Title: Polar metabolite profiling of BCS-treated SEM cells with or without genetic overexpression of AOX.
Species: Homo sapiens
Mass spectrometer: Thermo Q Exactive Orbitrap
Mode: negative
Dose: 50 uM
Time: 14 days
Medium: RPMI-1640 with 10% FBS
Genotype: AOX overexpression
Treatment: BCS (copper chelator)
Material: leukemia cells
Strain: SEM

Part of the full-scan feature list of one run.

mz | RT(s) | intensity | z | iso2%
295.886 | 606 | 4.9e4 | - | -
586.993 | 607 | 3.2e5 | - | -
339.057 | 607 | 1.4e5 | - | -
605.003 | 607 | 9.5e4 | - | -
384.050 | 607 | 4.4e5 | 1 | -
343.029 | 607 | 2.4e5 | - | -
281.028 | 607 | 1.6e5 | - | -
208.046 | 607 | 1.5e5 | - | -
487.021 | 607 | 1.1e5 | - | -
343.016 | 607 | 9.9e4 | - | -
346.056 | 607 | 8.9e4 | - | -
313.004 | 607 | 6.8e4 | - | -
439.013 | 607 | 6.4e4 | - | -
635.046 | 607 | 6.0e4 | - | -
447.992 | 607 | 5.8e4 | - | -
655.062 | 607 | 5.5e4 | - | -
204.999 | 607 | 5.3e4 | - | -
423.039 | 609 | 4.7e5 | - | -
71.014 | 609 | 5.8e5 | - | -
441.049 | 609 | 3.3e5 | 1 | -
427.025 | 609 | 3.0e5 | 1 | 10
294.050 | 609 | 2.7e5 | - | -
131.024 | 609 | 2.0e5 | - | -
169.016 | 609 | 1.1e5 | - | -
135.945 | 609 | 9.3e4 | - | -
213.002 | 609 | 8.4e4 | - | -
299.039 | 609 | 7.7e4 | - | -
640.032 | 609 | 7.6e4 | - | -
96.009 | 609 | 7.3e4 | - | -
103.040 | 609 | 7.3e4 | - | -
430.062 | 609 | 6.6e4 | - | -
379.049 | 609 | 5.7e4 | - | -
323.029 | 609 | 5.3e4 | - | -
358.994 | 609 | 5.0e4 | - | -
617.033 | 610 | 7.9e4 | - | -
88.012 | 610 | 2.3e5 | - | -
152.981 | 610 | 2.3e5 | - | -
147.035 | 610 | 2.0e5 | - | -
191.027 | 610 | 1.8e5 | - | -
129.024 | 610 | 1.5e5 | - | -
251.017 | 610 | 9.9e4 | - | -
313.044 | 610 | 8.7e4 | - | -
346.047 | 610 | 8.5e4 | - | -
135.045 | 610 | 8.5e4 | - | -
539.001 | 610 | 7.7e4 | - | -
118.998 | 610 | 7.4e4 | - | -
426.008 | 610 | 6.8e4 | - | -
366.057 | 610 | 6.6e4 | - | -
74.025 | 610 | 6.6e4 | - | -
381.543 | 610 | 5.7e4 | - | -
126.020 | 610 | 5.6e4 | - | -
457.024 | 610 | 5.6e4 | - | -
505.030 | 612 | 9.4e4 | - | -
444.017 | 612 | 5.9e4 | 1 | -
426.956 | 612 | 4.4e5 | - | -
302.534 | 612 | 4.2e5 | 2 | -
405.029 | 612 | 2.8e5 | - | -
191.011 | 612 | 1.9e5 | - | -
481.039 | 612 | 1.3e5 | - | -
504.009 | 612 | 9.9e4 | - | -
147.078 | 612 | 9.9e4 | - | -
177.040 | 612 | 8.4e4 | - | -
89.013 | 612 | 7.5e4 | - | -
177.004 | 612 | 7.4e4 | - | -
147.021 | 612 | 6.6e4 | - | -
637.051 | 612 | 6.6e4 | - | -
179.056 | 612 | 6.5e4 | - | -
208.986 | 612 | 5.6e4 | - | -
486.076 | 612 | 5.1e4 | - | -
361.018 | 613 | 6.5e5 | 1 | -
294.993 | 613 | 1.3e5 | - | -
564.963 | 613 | 6.2e4 | - | -
379.029 | 613 | 3.7e5 | 1 | -
168.991 | 613 | 2.7e5 | - | -
152.035 | 613 | 9.3e4 | - | -
227.961 | 613 | 6.4e4 | - | -
149.045 | 613 | 6.0e4 | - | -
190.948 | 613 | 5.9e4 | - | -
130.014 | 613 | 5.6e4 | - | -
100.040 | 613 | 5.4e4 | - | -
263.017 | 613 | 5.0e4 | - | -
341.073 | 615 | 3.9e5 | - | -
424.042 | 615 | 3.0e5 | - | -
147.037 | 615 | 1.3e5 | - | -
820.086 | 615 | 1.0e5 | - | -
129.025 | 615 | 9.9e4 | - | -
258.038 | 615 | 9.1e4 | - | -
395.027 | 615 | 8.9e4 | - | -
628.059 | 615 | 8.7e4 | 1 | -
427.959 | 615 | 8.1e4 | - | -
253.050 | 615 | 7.5e4 | - | -
163.113 | 615 | 7.3e4 | - | -
138.014 | 615 | 5.9e4 | - | -
245.971 | 616 | 1.1e6 | 1 | 5
425.038 | 616 | 9.3e5 | 1 | -
406.031 | 616 | 2.1e5 | - | -
613.143 | 616 | 1.8e5 | 1 | -
197.977 | 616 | 1.4e5 | - | -
408.031 | 616 | 1.2e5 | - | -
377.015 | 616 | 9.2e4 | - | -
